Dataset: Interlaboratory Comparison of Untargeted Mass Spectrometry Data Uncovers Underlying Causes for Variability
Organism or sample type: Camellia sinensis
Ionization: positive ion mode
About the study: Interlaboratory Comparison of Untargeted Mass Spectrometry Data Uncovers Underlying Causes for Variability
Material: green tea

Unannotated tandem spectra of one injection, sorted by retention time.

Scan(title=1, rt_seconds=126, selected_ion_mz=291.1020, MZ=[207.066, 169.050, 165.055, 151.040, 147.045, 140.043, 139.040, 124.048, 123.045], rel_int=[150, 33, 230, 37, 169, 83, 999, 42, 461])

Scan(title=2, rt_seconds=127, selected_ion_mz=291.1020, MZ=[249.076, 214.946, 207.066, 169.050, 165.056, 147.045, 140.044, 139.039, 123.045], rel_int=[31, 42, 118, 32, 182, 147, 81, 999, 374])

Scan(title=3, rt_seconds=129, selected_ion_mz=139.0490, MZ=[123.043, 121.029, 116.006, 111.047, 110.073, 102.014, 100.959, 98.985, 98.962, 93.032, 86.004, 80.973, 67.993, 60.988], rel_int=[286, 146, 200, 381, 387, 820, 316, 602, 999, 121, 384, 138, 191, 146])

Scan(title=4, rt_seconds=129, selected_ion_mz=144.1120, MZ=[134.920, 123.990, 119.050, 114.987, 112.077, 105.981, 105.954, 103.955, 102.952, 102.016, 91.052, 84.081, 84.044, 79.021], rel_int=[766, 301, 417, 999, 783, 604, 159, 452, 123, 620, 133, 254, 179, 239])

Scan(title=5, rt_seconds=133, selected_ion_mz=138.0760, MZ=[123.044, 111.075, 111.054, 111.043, 110.072, 109.040, 107.000, 100.958, 98.985, 98.961, 86.005, 83.061, 77.000, 69.045], rel_int=[233, 59, 47, 60, 999, 117, 48, 88, 69, 211, 67, 319, 67, 159])

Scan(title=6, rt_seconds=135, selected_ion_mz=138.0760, MZ=[123.044, 116.004, 111.043, 110.072, 109.039, 100.957, 98.985, 98.961, 86.005, 83.061, 79.021, 76.998, 69.046, 67.994], rel_int=[287, 110, 161, 999, 92, 246, 274, 588, 200, 241, 100, 153, 212, 110])

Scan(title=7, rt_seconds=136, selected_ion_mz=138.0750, MZ=[123.044, 121.030, 116.006, 111.044, 110.072, 106.999, 100.957, 98.984, 98.962, 97.040, 86.003, 83.059, 76.998, 69.046], rel_int=[201, 139, 171, 133, 999, 106, 249, 508, 832, 104, 330, 352, 167, 176])

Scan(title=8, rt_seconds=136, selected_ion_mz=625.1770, MZ=[458.118, 457.112, 439.101, 320.085, 319.081, 308.085, 307.081, 302.075, 301.071, 290.075, 289.069, 163.038, 151.040, 139.040], rel_int=[36, 149, 88, 145, 999, 37, 184, 37, 179, 92, 378, 37, 146, 255])

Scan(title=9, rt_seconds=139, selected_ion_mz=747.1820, MZ=[529.044, 443.096, 426.092, 425.089, 409.089, 317.067, 305.067, 288.059, 287.055, 275.051, 273.080, 139.038, 127.041, 123.045], rel_int=[336, 742, 495, 842, 425, 473, 837, 336, 999, 461, 302, 445, 340, 390])

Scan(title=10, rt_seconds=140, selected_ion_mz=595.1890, MZ=[577.157, 559.145, 541.137, 523.124, 511.124, 499.123, 481.115, 475.122, 457.113, 439.103, 433.114, 427.104, 409.092, 379.079], rel_int=[285, 365, 306, 287, 291, 241, 260, 288, 999, 290, 319, 303, 273, 243])

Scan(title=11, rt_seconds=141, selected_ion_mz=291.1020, MZ=[207.066, 165.055, 147.044, 140.044, 139.040, 124.049, 123.045], rel_int=[155, 224, 165, 82, 999, 40, 436])

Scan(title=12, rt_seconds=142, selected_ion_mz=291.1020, MZ=[207.066, 165.056, 147.045, 140.043, 139.075, 139.040, 124.048, 123.045], rel_int=[148, 210, 161, 80, 53, 999, 37, 446])

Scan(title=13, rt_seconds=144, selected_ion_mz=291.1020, MZ=[207.066, 169.050, 165.055, 151.040, 147.045, 140.043, 139.040, 124.048, 123.045], rel_int=[156, 31, 225, 34, 176, 91, 999, 40, 444])

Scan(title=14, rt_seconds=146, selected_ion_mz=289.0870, MZ=[207.066, 205.050, 179.070, 165.055, 163.039, 151.040, 147.045, 140.043, 139.040, 123.045], rel_int=[57, 105, 43, 95, 107, 70, 67, 83, 999, 202])

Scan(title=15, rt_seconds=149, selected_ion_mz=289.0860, MZ=[207.067, 205.049, 179.072, 165.055, 163.040, 151.040, 147.044, 140.043, 139.040, 123.045], rel_int=[69, 54, 35, 110, 75, 54, 80, 75, 999, 276])

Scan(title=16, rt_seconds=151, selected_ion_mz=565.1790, MZ=[547.146, 529.135, 512.127, 511.124, 499.124, 493.113, 481.113, 457.112, 445.110, 428.107, 427.103, 410.096, 409.092, 379.082], rel_int=[416, 570, 223, 719, 359, 187, 369, 191, 200, 245, 999, 186, 695, 275])

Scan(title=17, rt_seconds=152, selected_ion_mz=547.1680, MZ=[530.138, 529.133, 512.130, 511.123, 499.123, 493.115, 482.115, 481.114, 428.106, 427.102, 409.093, 397.093, 391.081, 379.081], rel_int=[208, 611, 234, 926, 442, 208, 190, 607, 226, 999, 530, 169, 254, 332])

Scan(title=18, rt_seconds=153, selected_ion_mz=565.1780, MZ=[547.145, 530.138, 529.134, 512.128, 511.123, 499.124, 493.114, 481.113, 428.106, 427.102, 410.095, 409.092, 391.081, 379.081], rel_int=[351, 167, 513, 222, 717, 306, 147, 344, 252, 999, 165, 700, 177, 253])

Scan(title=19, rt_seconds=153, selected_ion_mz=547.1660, MZ=[530.137, 529.133, 512.121, 511.123, 499.125, 493.115, 481.111, 428.107, 427.102, 410.094, 409.092, 397.091, 391.079, 379.081], rel_int=[299, 795, 319, 999, 461, 203, 806, 341, 982, 190, 498, 199, 193, 340])

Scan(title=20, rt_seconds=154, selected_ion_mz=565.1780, MZ=[547.145, 529.134, 511.124, 499.123, 493.112, 481.114, 469.113, 457.113, 451.103, 445.112, 427.103, 409.092, 397.092, 379.082], rel_int=[570, 868, 922, 488, 336, 482, 448, 386, 285, 393, 999, 767, 394, 395])

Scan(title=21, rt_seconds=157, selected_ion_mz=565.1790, MZ=[547.144, 529.135, 511.123, 499.122, 493.114, 481.113, 469.114, 457.112, 451.103, 445.113, 427.102, 409.093, 397.093, 379.081], rel_int=[782, 999, 851, 500, 405, 477, 742, 855, 453, 719, 648, 618, 731, 527])

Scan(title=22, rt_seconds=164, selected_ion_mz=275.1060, MZ=[197.939, 195.941, 193.930, 191.070, 177.016, 175.918, 169.050, 165.938, 149.943, 149.060, 140.042, 139.039, 125.022, 107.050], rel_int=[34, 90, 124, 119, 35, 34, 36, 62, 33, 240, 83, 999, 85, 190])

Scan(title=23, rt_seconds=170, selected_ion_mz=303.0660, MZ=[287.056, 257.044, 247.064, 203.034, 192.994, 181.049, 180.034, 179.035, 165.056, 153.020, 151.039, 139.039, 137.061, 123.045], rel_int=[213, 77, 79, 90, 76, 96, 78, 999, 77, 547, 287, 708, 78, 209])

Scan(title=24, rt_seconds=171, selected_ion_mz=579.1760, MZ=[497.142, 461.142, 449.123, 431.131, 427.105, 425.122, 419.117, 409.092, 369.978, 291.088, 287.053, 271.058, 139.039, 123.044], rel_int=[337, 380, 289, 485, 281, 340, 278, 999, 430, 397, 600, 286, 355, 280])

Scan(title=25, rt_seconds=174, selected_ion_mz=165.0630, MZ=[151.039, 148.047, 147.044, 142.969, 125.026, 124.958, 123.043, 119.050, 113.963, 108.963, 94.965, 84.962, 83.928, 79.019], rel_int=[146, 115, 551, 124, 277, 999, 154, 184, 211, 173, 136, 213, 204, 129])

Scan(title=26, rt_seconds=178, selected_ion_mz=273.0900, MZ=[247.059, 197.947, 195.954, 195.938, 193.932, 179.937, 175.922, 165.939, 163.038, 150.952, 149.944, 133.949, 124.050, 123.045], rel_int=[100, 90, 156, 841, 370, 321, 109, 493, 79, 432, 109, 174, 118, 999])

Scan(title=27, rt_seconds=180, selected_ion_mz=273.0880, MZ=[258.159, 219.149, 202.123, 201.139, 195.939, 193.930, 179.937, 165.938, 150.952, 149.946, 139.041, 131.050, 129.104, 123.044], rel_int=[283, 224, 681, 362, 999, 294, 433, 469, 388, 209, 809, 226, 206, 469])

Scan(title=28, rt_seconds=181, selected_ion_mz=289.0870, MZ=[273.074, 232.070, 231.065, 231.018, 207.096, 205.050, 203.069, 163.042, 153.017, 151.038, 147.047, 140.045, 139.040, 123.045], rel_int=[210, 110, 999, 90, 70, 103, 133, 79, 90, 72, 75, 78, 948, 69])

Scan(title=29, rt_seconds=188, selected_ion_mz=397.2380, MZ=[379.153, 355.152, 354.145, 353.137, 351.123, 349.146, 336.134, 335.128, 274.116, 273.113, 243.101, 213.093, 151.076, 137.061], rel_int=[330, 125, 418, 97, 289, 104, 96, 113, 157, 999, 293, 115, 85, 575])

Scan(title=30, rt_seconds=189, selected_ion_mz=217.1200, MZ=[199.097, 177.092, 174.085, 173.082, 156.075, 155.071, 129.056, 127.077, 112.048, 111.045, 101.061, 89.060, 83.049], rel_int=[68, 31, 64, 677, 92, 999, 41, 52, 39, 517, 89, 43, 88])

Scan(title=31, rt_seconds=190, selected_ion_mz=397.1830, MZ=[379.155, 355.152, 354.145, 351.123, 349.141, 335.125, 318.050, 307.099, 274.119, 273.114, 243.101, 225.090, 213.093, 137.061], rel_int=[304, 179, 612, 360, 154, 146, 280, 106, 248, 999, 296, 138, 119, 474])

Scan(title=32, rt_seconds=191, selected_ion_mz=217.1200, MZ=[199.096, 177.092, 174.084, 173.082, 156.074, 155.071, 136.932, 134.957, 129.056, 127.076, 111.045, 101.061, 89.060, 83.050], rel_int=[77, 405, 68, 650, 91, 999, 74, 78, 40, 51, 502, 100, 37, 66])

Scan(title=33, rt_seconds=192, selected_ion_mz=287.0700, MZ=[259.054, 255.099, 227.106, 205.050, 195.079, 168.919, 163.074, 163.042, 153.054, 153.020, 151.076, 151.040, 139.040, 137.063], rel_int=[132, 682, 636, 159, 174, 173, 520, 351, 137, 230, 176, 144, 999, 143])

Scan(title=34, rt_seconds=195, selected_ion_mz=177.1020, MZ=[157.035, 149.024, 145.027, 139.989, 139.000, 137.059, 133.102, 119.050, 116.009, 98.984, 98.962, 97.994, 95.976, 56.964], rel_int=[135, 118, 274, 126, 798, 157, 185, 163, 120, 120, 999, 120, 205, 119])

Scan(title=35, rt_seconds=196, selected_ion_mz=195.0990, MZ=[179.107, 161.095, 155.973, 139.071, 138.067, 135.119, 135.045, 133.950, 114.965, 113.965, 110.072, 107.085, 72.937, 71.951], rel_int=[180, 54, 59, 85, 999, 81, 95, 48, 49, 639, 77, 68, 208, 65])

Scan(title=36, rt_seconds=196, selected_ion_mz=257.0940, MZ=[255.066, 239.068, 219.100, 179.965, 178.947, 173.057, 163.036, 139.038, 136.932, 134.957, 131.050, 118.923, 108.052, 107.051], rel_int=[205, 93, 133, 242, 202, 50, 56, 52, 601, 204, 81, 48, 56, 999])

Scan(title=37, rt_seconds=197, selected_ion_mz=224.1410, MZ=[182.964, 166.059, 165.055, 163.072, 141.959, 141.936, 138.968, 121.066, 119.051, 101.951, 97.969, 93.071, 79.055], rel_int=[34, 92, 999, 43, 102, 39, 33, 353, 37, 128, 194, 314, 70])

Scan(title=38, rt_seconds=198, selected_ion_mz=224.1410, MZ=[193.159, 166.057, 165.055, 163.071, 158.998, 150.951, 141.961, 133.103, 121.066, 119.050, 101.950, 98.974, 97.969, 93.070], rel_int=[46, 68, 999, 62, 108, 47, 59, 47, 263, 47, 84, 49, 87, 319])

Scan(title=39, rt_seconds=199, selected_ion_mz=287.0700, MZ=[271.059, 231.063, 205.052, 205.040, 203.002, 179.071, 164.044, 163.039, 153.018, 151.038, 147.042, 140.043, 139.040, 123.044], rel_int=[67, 43, 163, 53, 44, 68, 34, 234, 56, 65, 55, 41, 999, 53])

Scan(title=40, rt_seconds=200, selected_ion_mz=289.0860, MZ=[271.059, 247.062, 205.050, 179.071, 163.039, 151.037, 140.043, 139.040, 123.043], rel_int=[36, 36, 153, 84, 191, 85, 100, 999, 32])

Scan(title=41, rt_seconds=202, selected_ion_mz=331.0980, MZ=[287.127, 255.100, 253.084, 250.881, 249.871, 232.870, 227.106, 165.057, 163.070, 153.017, 151.076, 147.045, 139.040, 137.061], rel_int=[324, 224, 185, 999, 159, 345, 189, 483, 211, 190, 433, 246, 608, 460])

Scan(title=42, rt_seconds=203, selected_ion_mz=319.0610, MZ=[217.040, 197.039, 179.036, 168.036, 167.034, 165.056, 165.019, 163.071, 153.063, 153.016, 147.046, 139.039, 123.045], rel_int=[35, 54, 109, 83, 999, 160, 34, 63, 37, 49, 149, 63, 109])

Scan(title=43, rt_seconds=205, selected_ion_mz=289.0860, MZ=[271.059, 247.061, 207.061, 205.050, 179.071, 170.914, 165.049, 163.038, 151.040, 147.046, 140.044, 139.040, 123.045, 111.009], rel_int=[81, 66, 42, 294, 86, 40, 41, 220, 75, 58, 79, 999, 75, 84])

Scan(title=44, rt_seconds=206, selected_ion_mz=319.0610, MZ=[289.069, 261.043, 258.154, 245.046, 238.298, 233.011, 189.025, 177.055, 169.051, 167.035, 163.040, 145.029, 139.040, 131.049], rel_int=[219, 137, 136, 153, 147, 501, 379, 190, 141, 388, 145, 162, 391, 999])

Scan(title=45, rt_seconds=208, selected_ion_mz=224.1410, MZ=[199.074, 166.061, 165.055, 163.072, 141.960, 137.966, 121.066, 119.049, 101.949, 97.969, 93.070, 91.055, 79.055, 58.064], rel_int=[36, 82, 999, 62, 119, 45, 337, 40, 85, 148, 367, 39, 65, 45])

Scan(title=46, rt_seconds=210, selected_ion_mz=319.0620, MZ=[300.998, 289.074, 274.090, 233.012, 226.011, 206.998, 205.048, 200.983, 189.023, 177.055, 163.072, 145.027, 139.041, 130.982], rel_int=[308, 138, 125, 522, 152, 376, 162, 217, 263, 999, 177, 245, 498, 143])

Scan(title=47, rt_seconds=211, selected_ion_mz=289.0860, MZ=[247.064, 229.052, 207.058, 205.050, 179.068, 170.911, 165.909, 163.040, 151.042, 147.044, 140.044, 139.040, 123.046, 111.008], rel_int=[72, 69, 61, 402, 126, 60, 69, 198, 58, 79, 79, 999, 135, 85])

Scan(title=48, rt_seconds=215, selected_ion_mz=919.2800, MZ=[455.154, 310.100, 309.097, 304.053, 303.050, 291.087, 179.055, 163.061, 148.048, 147.045, 145.050, 129.055, 127.039, 85.030], rel_int=[74, 169, 999, 86, 450, 136, 37, 90, 38, 465, 203, 44, 62, 87])

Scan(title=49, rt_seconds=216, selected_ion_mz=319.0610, MZ=[283.137, 259.081, 250.082, 250.069, 197.043, 168.034, 167.035, 165.060, 165.018, 163.073, 147.045, 139.040, 123.045, 109.102], rel_int=[36, 92, 85, 70, 42, 42, 999, 45, 40, 92, 159, 38, 178, 49])

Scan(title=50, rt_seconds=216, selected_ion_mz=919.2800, MZ=[455.155, 311.103, 310.100, 309.098, 304.053, 303.050, 291.087, 163.061, 148.049, 147.045, 145.050, 129.055, 127.040, 85.029], rel_int=[77, 38, 169, 999, 89, 474, 154, 84, 49, 490, 169, 56, 55, 91])

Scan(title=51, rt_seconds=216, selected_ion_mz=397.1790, MZ=[379.153, 367.153, 354.146, 351.123, 349.142, 336.134, 335.129, 308.104, 274.116, 273.112, 243.101, 213.092, 151.077, 137.061], rel_int=[253, 72, 413, 297, 134, 97, 106, 73, 171, 999, 209, 105, 105, 390])

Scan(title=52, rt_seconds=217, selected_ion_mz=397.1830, MZ=[379.157, 367.155, 361.141, 355.154, 354.146, 351.123, 349.138, 333.106, 274.118, 273.112, 243.104, 215.104, 213.091, 137.059], rel_int=[271, 104, 93, 139, 471, 282, 123, 116, 195, 999, 190, 93, 170, 447])

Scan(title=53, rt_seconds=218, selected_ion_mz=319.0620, MZ=[301.070, 289.079, 260.082, 259.080, 253.833, 250.080, 175.080, 167.034, 163.073, 151.078, 151.041, 139.040, 137.061, 107.085], rel_int=[441, 488, 507, 561, 550, 805, 507, 561, 999, 459, 549, 511, 740, 480])

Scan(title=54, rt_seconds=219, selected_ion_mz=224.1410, MZ=[182.964, 167.069, 166.060, 165.055, 141.960, 137.966, 121.066, 119.050, 101.951, 97.970, 93.071, 79.054], rel_int=[33, 34, 92, 999, 63, 37, 318, 36, 75, 176, 326, 90])

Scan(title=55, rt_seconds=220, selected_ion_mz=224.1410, MZ=[182.963, 167.074, 166.059, 165.055, 163.071, 141.960, 138.971, 137.965, 121.065, 119.048, 101.951, 97.969, 93.071, 79.055], rel_int=[36, 35, 139, 999, 37, 91, 50, 40, 267, 51, 190, 129, 380, 45])

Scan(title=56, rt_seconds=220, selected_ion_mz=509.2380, MZ=[471.344, 355.151, 337.143, 323.133, 311.127, 299.131, 297.112, 207.103, 195.101, 189.093, 175.066, 161.061, 151.075, 137.059], rel_int=[245, 336, 299, 172, 301, 267, 271, 999, 416, 352, 197, 389, 173, 501])

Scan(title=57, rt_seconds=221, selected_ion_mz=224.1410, MZ=[167.069, 166.058, 165.056, 142.976, 141.960, 138.972, 122.070, 121.066, 101.952, 97.969, 93.070, 91.056, 79.056, 58.064], rel_int=[40, 88, 999, 50, 93, 35, 37, 234, 128, 127, 376, 36, 81, 40])

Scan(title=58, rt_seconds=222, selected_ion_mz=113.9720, MZ=[100.082, 98.989, 91.059, 89.042, 84.044, 77.038, 74.942, 72.991, 72.936, 72.014, 59.074, 58.064], rel_int=[122, 79, 175, 182, 94, 999, 115, 112, 192, 94, 192, 105])

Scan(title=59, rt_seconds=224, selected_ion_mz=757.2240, MZ=[455.155, 310.101, 309.097, 304.054, 303.051, 293.101, 292.090, 291.087, 165.055, 148.048, 147.045, 129.055, 85.029, 71.050], rel_int=[85, 172, 999, 111, 597, 49, 36, 215, 47, 97, 917, 161, 127, 51])

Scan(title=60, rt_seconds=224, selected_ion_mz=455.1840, MZ=[301.071, 290.074, 289.071, 231.102, 205.049, 163.041, 151.039, 147.045, 140.043, 139.040, 129.055, 121.102, 85.029, 71.051], rel_int=[49, 172, 999, 84, 60, 94, 107, 329, 76, 934, 60, 118, 102, 47])

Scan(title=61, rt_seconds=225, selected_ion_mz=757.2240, MZ=[455.154, 310.102, 309.097, 304.056, 303.050, 291.087, 287.054, 165.056, 148.049, 147.068, 147.046, 129.055, 85.029, 71.050], rel_int=[88, 178, 999, 90, 609, 146, 43, 56, 121, 48, 936, 172, 140, 34])

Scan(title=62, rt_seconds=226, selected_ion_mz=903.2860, MZ=[455.156, 310.100, 309.097, 292.087, 291.084, 288.060, 287.055, 163.062, 148.048, 147.045, 145.050, 129.054, 127.038, 85.028], rel_int=[69, 168, 999, 40, 111, 110, 485, 59, 44, 451, 199, 54, 60, 82])

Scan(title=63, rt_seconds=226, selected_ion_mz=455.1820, MZ=[413.262, 319.081, 301.083, 290.074, 289.072, 163.038, 153.020, 151.039, 147.047, 139.040, 129.055, 121.101, 85.029, 71.048], rel_int=[89, 70, 51, 117, 573, 74, 104, 127, 461, 999, 80, 51, 79, 60])

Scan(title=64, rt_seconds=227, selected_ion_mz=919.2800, MZ=[455.157, 310.101, 309.098, 304.055, 303.051, 293.101, 291.088, 163.062, 148.049, 147.045, 145.050, 129.056, 127.039, 85.029], rel_int=[64, 171, 999, 155, 963, 60, 204, 119, 89, 876, 269, 70, 100, 136])

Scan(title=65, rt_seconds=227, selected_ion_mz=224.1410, MZ=[166.058, 165.056, 141.960, 137.966, 122.069, 121.065, 119.047, 101.950, 97.970, 94.074, 93.071, 79.055, 60.082, 58.066], rel_int=[88, 999, 58, 41, 31, 251, 36, 123, 87, 33, 299, 91, 45, 37])

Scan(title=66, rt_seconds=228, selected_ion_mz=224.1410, MZ=[166.058, 165.055, 141.959, 138.966, 121.066, 101.951, 97.969, 94.072, 93.071, 79.054, 58.065], rel_int=[104, 999, 73, 34, 318, 81, 102, 35, 416, 90, 60])

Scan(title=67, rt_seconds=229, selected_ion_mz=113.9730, MZ=[98.962, 97.041, 91.054, 90.045, 77.038, 75.031, 72.938, 70.069, 59.075, 58.066], rel_int=[154, 86, 319, 227, 767, 325, 999, 201, 435, 632])

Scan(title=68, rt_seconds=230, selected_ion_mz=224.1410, MZ=[166.058, 165.055, 163.076, 141.935, 138.971, 137.967, 121.065, 119.049, 101.951, 97.970, 93.070, 79.056], rel_int=[138, 999, 42, 35, 49, 31, 350, 32, 121, 72, 332, 59])

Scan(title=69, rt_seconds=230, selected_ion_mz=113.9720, MZ=[91.005, 81.042, 80.972, 77.039, 76.025, 74.011, 72.936, 59.075, 58.066], rel_int=[116, 584, 231, 565, 148, 107, 999, 424, 431])

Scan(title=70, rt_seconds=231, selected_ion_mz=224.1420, MZ=[182.964, 166.056, 165.055, 163.076, 141.960, 138.971, 122.067, 121.065, 119.050, 101.950, 97.969, 93.071, 91.057, 79.054], rel_int=[34, 94, 999, 48, 49, 31, 46, 324, 53, 133, 118, 345, 38, 122])

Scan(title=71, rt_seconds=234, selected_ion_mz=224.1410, MZ=[167.073, 166.057, 165.055, 163.074, 141.962, 141.936, 137.964, 121.065, 119.050, 101.953, 97.968, 93.071, 91.055, 79.056], rel_int=[39, 101, 999, 102, 46, 46, 42, 290, 45, 93, 102, 350, 45, 54])

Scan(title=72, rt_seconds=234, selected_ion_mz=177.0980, MZ=[149.060, 149.024, 147.046, 145.033, 139.990, 139.001, 119.084, 119.050, 118.088, 117.035, 98.962, 97.994, 96.054, 69.046], rel_int=[239, 206, 156, 261, 198, 391, 218, 143, 174, 199, 999, 267, 180, 351])

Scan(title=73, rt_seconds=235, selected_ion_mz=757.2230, MZ=[455.154, 310.100, 309.097, 304.053, 303.050, 291.086, 165.056, 148.048, 147.067, 147.045, 129.056, 85.029, 71.049], rel_int=[37, 95, 515, 102, 712, 155, 52, 110, 39, 999, 127, 101, 35])

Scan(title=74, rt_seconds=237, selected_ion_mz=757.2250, MZ=[611.139, 455.156, 310.100, 309.096, 304.052, 303.052, 291.087, 165.055, 148.050, 147.068, 147.045, 129.054, 85.027, 71.049], rel_int=[60, 63, 64, 534, 101, 690, 125, 40, 96, 46, 999, 107, 134, 44])

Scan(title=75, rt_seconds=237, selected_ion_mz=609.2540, MZ=[579.222, 413.164, 412.151, 319.048, 309.096, 303.048, 167.072, 147.046, 139.038, 131.051], rel_int=[316, 246, 714, 551, 268, 594, 383, 999, 208, 412])

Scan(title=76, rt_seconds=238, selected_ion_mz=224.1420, MZ=[167.064, 166.056, 165.056, 141.960, 137.964, 122.071, 121.065, 119.054, 101.951, 97.970, 94.074, 93.071, 79.055, 58.068], rel_int=[41, 94, 999, 72, 38, 37, 257, 40, 94, 119, 35, 335, 63, 36])

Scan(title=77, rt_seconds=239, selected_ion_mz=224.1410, MZ=[166.058, 165.056, 138.971, 137.965, 121.065, 101.950, 97.970, 93.071, 91.054, 79.056], rel_int=[81, 999, 40, 60, 362, 168, 122, 372, 54, 41])

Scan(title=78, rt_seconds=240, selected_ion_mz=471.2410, MZ=[453.349, 453.334, 435.323, 434.021, 430.145, 429.153, 425.336, 418.319, 335.092, 333.094, 333.077, 319.082, 139.040, 137.130], rel_int=[296, 762, 264, 294, 222, 268, 283, 260, 930, 451, 999, 354, 306, 324])

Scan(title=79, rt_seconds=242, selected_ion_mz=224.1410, MZ=[182.964, 166.059, 165.055, 141.959, 141.935, 138.972, 137.965, 121.066, 101.950, 97.970, 93.071, 79.055], rel_int=[38, 102, 999, 96, 39, 53, 38, 351, 166, 195, 380, 87])

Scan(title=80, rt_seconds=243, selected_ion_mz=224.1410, MZ=[166.058, 165.055, 163.115, 141.960, 137.964, 122.070, 121.066, 119.049, 101.950, 97.969, 93.071, 91.056, 79.055], rel_int=[100, 999, 44, 58, 65, 31, 254, 47, 129, 81, 354, 56, 72])

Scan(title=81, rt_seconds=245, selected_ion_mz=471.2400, MZ=[336.105, 335.097, 333.078, 330.027, 123.043], rel_int=[137, 999, 497, 144, 161])

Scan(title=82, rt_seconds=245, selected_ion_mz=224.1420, MZ=[166.059, 165.055, 141.958, 141.936, 138.972, 121.066, 119.049, 101.951, 97.969, 94.075, 93.071, 91.054, 79.054], rel_int=[52, 999, 50, 31, 47, 329, 56, 131, 133, 32, 335, 34, 98])

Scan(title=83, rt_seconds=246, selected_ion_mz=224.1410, MZ=[166.059, 165.056, 141.960, 121.066, 101.950, 97.969, 93.071, 79.053], rel_int=[95, 999, 74, 280, 122, 64, 296, 68])

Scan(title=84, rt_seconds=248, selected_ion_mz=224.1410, MZ=[166.059, 165.055, 141.962, 137.967, 121.065, 119.051, 101.951, 99.968, 97.969, 93.071, 91.055, 79.055, 58.064], rel_int=[107, 999, 39, 41, 370, 66, 61, 38, 99, 378, 32, 116, 35])

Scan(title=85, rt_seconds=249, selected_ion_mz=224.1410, MZ=[166.059, 165.055, 141.961, 122.069, 121.066, 119.051, 101.950, 97.969, 93.071, 91.050, 79.054, 60.080, 58.065], rel_int=[90, 999, 71, 38, 186, 44, 158, 131, 301, 42, 77, 39, 38])

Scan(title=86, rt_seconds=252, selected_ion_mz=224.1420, MZ=[166.059, 165.056, 141.960, 138.974, 137.965, 122.069, 121.065, 101.950, 97.969, 93.071, 91.055, 79.055], rel_int=[100, 999, 79, 30, 33, 33, 312, 140, 162, 310, 36, 92])

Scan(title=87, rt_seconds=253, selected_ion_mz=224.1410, MZ=[182.961, 166.059, 165.056, 141.959, 138.967, 121.066, 101.951, 97.970, 94.075, 93.071, 79.054], rel_int=[49, 97, 999, 48, 36, 223, 76, 115, 37, 318, 77])

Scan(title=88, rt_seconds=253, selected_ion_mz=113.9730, MZ=[108.955, 103.854, 98.987, 96.011, 91.001, 77.041, 75.024, 74.095, 72.999, 72.940, 71.961, 59.075], rel_int=[227, 180, 409, 645, 890, 481, 209, 354, 390, 354, 182, 999])

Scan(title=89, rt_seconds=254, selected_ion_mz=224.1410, MZ=[166.059, 165.055, 141.960, 137.964, 121.066, 119.050, 101.951, 97.969, 93.071, 79.053, 58.064], rel_int=[108, 999, 77, 69, 299, 45, 99, 110, 338, 86, 49])

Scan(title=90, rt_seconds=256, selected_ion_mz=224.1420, MZ=[182.962, 167.067, 166.059, 165.055, 141.960, 121.065, 119.049, 101.950, 97.969, 93.071, 91.054, 79.055, 60.081, 58.066], rel_int=[34, 63, 78, 999, 81, 243, 65, 129, 139, 295, 34, 82, 34, 49])

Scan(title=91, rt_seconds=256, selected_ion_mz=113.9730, MZ=[96.082, 95.030, 93.001, 91.053, 90.053, 89.055, 77.040, 72.939, 70.066, 63.994, 59.074, 58.064, 56.966], rel_int=[128, 119, 80, 109, 93, 80, 999, 71, 51, 92, 260, 324, 55])
